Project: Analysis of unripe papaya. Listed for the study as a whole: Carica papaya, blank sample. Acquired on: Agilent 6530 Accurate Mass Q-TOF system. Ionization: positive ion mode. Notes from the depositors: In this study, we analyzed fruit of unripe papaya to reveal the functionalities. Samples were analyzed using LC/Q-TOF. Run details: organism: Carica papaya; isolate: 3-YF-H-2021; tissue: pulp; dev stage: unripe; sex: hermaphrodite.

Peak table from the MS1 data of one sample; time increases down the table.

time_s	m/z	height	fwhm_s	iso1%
2473	787.592	1.4e3	4	-
2473	545.454	1.4e3	7	-
2473	745.546	1.7e3	22	-
2474	740.627	1.3e3	14	-
2474	244.188	1.2e3	6	-
2475	746.550	1.6e3	12	-
2476	705.517	1.7e3	26	-
2476	712.598	1.3e3	20	-
2476	716.530	1.3e3	8	-
2476	422.326	1.2e3	14	-
2478	593.437	1.4e3	15	-
2478	721.504	3.2e3	33	-
2478	239.127	3.5e3	30	-
2479	722.506	1.8e3	19	-
2479	575.506	1.4e3	4	-
2479	684.569	1.3e3	4	-
2480	763.564	1.3e3	2	-
2481	716.524	1.5e3	35	-
2481	155.131	1.6e3	4	-
2481	698.586	1.4e3	11	-
2481	244.190	1.2e3	6	-
2481	705.515	1.7e3	20	-
2481	708.494	1.6e3	8	-
2481	719.530	1.3e3	5	39
2482	571.426	1.6e3	10	49
2482	785.585	2.2e3	15	-
2483	694.494	3.2e3	28	-
2483	130.050	1.8e3	17	-
2483	566.312	1.3e3	2	32
2484	677.462	1.4e3	4	-
2485	239.128	3.7e3	2	-
2485	798.538	1.9e3	15	50
2485	708.494	1.9e3	7	-
2485	695.496	1.5e3	13	-
2485	677.456	1.8e3	10	-
2485	763.577	1.7e3	14	-
2485	818.632	1.7e3	16	-
2485	722.509	1.7e3	14	-
2486	746.570	2.4e3	2	-
2486	392.289	2.0e3	3	-
2486	575.507	1.3e3	7	-
2486	672.419	1.3e3	4	-
2486	664.454	2.9e3	27	32
2486	782.567	2.0e3	14	-
2486	678.468	1.9e3	6	-
2486	709.494	1.3e3	19	-
2486	637.436	1.2e3	1	55
2487	636.422	2.8e3	11	39
2487	678.473	1.7e3	1	-
2487	759.570	3.4e3	16	-
2487	746.564	2.1e3	7	-
2488	676.452	3.7e3	14	-
2488	674.432	1.3e3	2	-
2488	578.520	1.2e3	11	-
2488	718.533	2.9e3	24	-
2488	228.197	1.9e3	3	-
2489	172.096	2.2e3	26	-
2489	678.466	1.8e3	5	49
2489	695.500	1.8e3	6	-
2489	719.535	1.5e3	5	-
2489	594.342	1.3e3	3	-
2489	688.396	1.9e3	13	-
2490	672.420	2.0e3	6	-
2490	130.050	1.9e3	5	-
2490	690.473	1.7e3	12	37
2490	392.286	1.4e3	9	-
2490	747.561	1.3e3	11	-
2491	818.630	1.2e3	5	-
2491	420.318	2.8e3	6	-
2491	575.512	1.3e3	3	-
2492	427.373	1.4e3	7	-
2492	798.550	1.4e3	2	-
2492	450.360	1.4e3	3	-
2492	239.128	3.7e3	5	-
2492	577.516	2.4e3	18	-
2493	114.091	1.3e3	19	-
2493	719.541	1.6e3	4	-
2493	708.500	1.2e3	1	-
2494	175.105	1.3e3	4	-
2494	368.423	1.7e3	17	-
2494	398.234	1.6e3	5	-
2494	785.584	1.5e3	5	-
2494	746.558	1.4e3	3	-
2494	567.313	1.2e3	10	-
2494	171.147	2.5e3	85	-
2494	719.533	1.3e3	4	-
2495	450.355	1.7e3	20	-
2495	716.532	1.3e3	3	-
2496	155.134	1.4e3	2	-
2496	672.426	1.5e3	4	-
2496	163.074	3.1e3	4	-
2496	577.519	2.6e3	4	56
2496	666.434	1.9e3	8	-
2497	420.316	2.7e3	30	-
2497	261.112	1.3e3	2	-
2497	172.096	2.0e3	1	-
2498	722.503	1.3e3	5	-
2499	759.570	1.5e3	5	-
2499	457.277	1.3e3	5	-
2499	155.136	1.3e3	3	-
